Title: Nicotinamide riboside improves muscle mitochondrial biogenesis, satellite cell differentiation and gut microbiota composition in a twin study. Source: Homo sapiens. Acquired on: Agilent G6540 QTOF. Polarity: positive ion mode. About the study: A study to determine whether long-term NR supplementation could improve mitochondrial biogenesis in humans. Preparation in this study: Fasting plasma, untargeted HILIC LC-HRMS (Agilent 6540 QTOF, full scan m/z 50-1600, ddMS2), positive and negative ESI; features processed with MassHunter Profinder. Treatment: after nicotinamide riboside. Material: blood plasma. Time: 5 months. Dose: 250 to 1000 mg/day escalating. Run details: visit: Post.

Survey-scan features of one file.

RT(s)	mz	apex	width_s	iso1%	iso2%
415	171.149	4.3e2	7	-	-
416	157.060	9.2e2	12	-	-
416	227.175	7.6e2	6	-	-
416	136.112	7.3e2	11	-	-
416	428.382	3.8e2	4	-	-
417	469.391	5.9e2	10	-	-
417	149.023	5.4e2	6	-	-
417	523.852	4.0e2	3	-	-
417	199.131	8.4e2	7	-	-
417	112.039	4.5e2	8	-	-
417	195.185	4.0e2	13	-	-
418	534.040	6.7e2	4	-	-
418	502.086	1.3e3	4	-	-
418	387.046	7.2e2	3	-	-
418	83.060	6.9e2	2	-	-
418	162.128	6.0e2	3	-	-
418	210.161	5.4e2	16	-	-
418	240.028	5.1e2	3	-	-
418	245.972	4.6e2	2	-	-
418	111.090	4.3e2	12	-	-
418	707.487	3.9e2	10	-	-
419	200.041	1.7e3	4	-	-
419	373.069	8.3e2	4	-	-
419	256.003	8.0e2	4	-	-
419	227.177	5.1e2	4	-	-
419	689.108	5.0e2	2	-	-
419	203.063	4.8e2	8	-	-
419	112.087	3.8e2	7	-	-
420	524.068	7.8e2	5	-	-
420	111.055	7.1e2	10	-	-
420	139.050	6.4e2	2	-	-
420	184.145	3.8e2	6	-	-
420	217.998	5.7e2	4	-	-
420	311.313	5.1e2	23	-	-
420	226.180	4.2e2	7	-	-
420	239.081	3.8e2	4	-	-
421	377.325	5.1e2	11	-	-
421	103.049	5.9e2	5	-	-
423	199.130	7.9e2	21	-	-
423	336.319	6.9e2	13	-	-
423	316.322	5.2e2	9	-	-
423	409.371	4.4e2	11	-	-
423	367.991	4.0e2	9	-	-
423	158.154	7.7e2	11	-	-
424	244.190	1.1e3	7	-	-
424	126.103	8.8e2	3	-	-
424	428.380	3.9e2	11	-	-
424	143.117	7.3e2	12	-	-
424	203.063	5.1e2	14	-	-
424	162.124	4.3e2	6	-	-
424	125.069	4.3e2	4	-	-
425	266.222	5.0e2	10	-	-
425	114.065	3.9e2	12	-	-
425	644.494	3.7e2	10	-	-
426	226.159	7.8e2	26	-	-
426	243.208	3.8e2	5	-	-
427	186.980	5.3e2	13	-	-
428	205.155	5.0e2	3	-	-
428	133.075	3.8e2	9	-	-
428	166.121	4.2e2	4	-	-
429	349.231	2.3e3	2	-	-
429	130.097	1.6e3	2	-	-
429	116.070	1.2e3	4	-	-
429	707.491	4.2e2	37	-	-
430	436.342	1.3e3	18	-	-
430	184.986	9.5e2	10	-	-
430	152.118	7.0e2	15	-	-
430	279.159	4.0e2	26	-	-
431	398.374	3.9e2	6	-	-
431	125.107	1.9e3	41	-	-
432	272.232	4.2e2	25	-	-
432	125.986	6.8e2	8	-	-
432	157.170	6.2e2	13	-	-
432	147.076	4.6e2	18	-	-
434	276.196	9.2e2	5	-	-
435	540.445	7.0e2	52	-	-
435	413.266	5.4e2	23	-	-
435	145.076	4.3e2	20	-	-
435	392.287	1.2e3	18	-	-
435	168.123	5.8e2	37	-	-
435	90.935	4.6e2	14	-	-
436	227.171	6.9e2	4	-	-
437	266.222	5.3e2	4	-	-
437	239.149	4.3e2	36	-	-
437	129.102	1.2e3	3	-	-
437	222.113	9.9e2	18	-	-
437	364.341	9.8e2	5	-	-
437	515.104	6.2e2	3	-	-
437	540.272	5.2e2	2	-	-
437	176.121	4.9e2	7	-	-
437	162.125	4.1e2	9	-	-
438	84.081	1.7e3	2	-	-
438	347.139	1.1e3	2	-	-
438	493.121	6.4e2	4	-	-
438	142.097	6.3e2	4	-	-
438	492.112	5.1e2	3	-	-
438	191.077	5.0e2	3	-	-
438	255.156	4.9e2	4	-	-
439	123.085	1.3e3	13	-	-
439	150.127	3.8e2	6	-	-
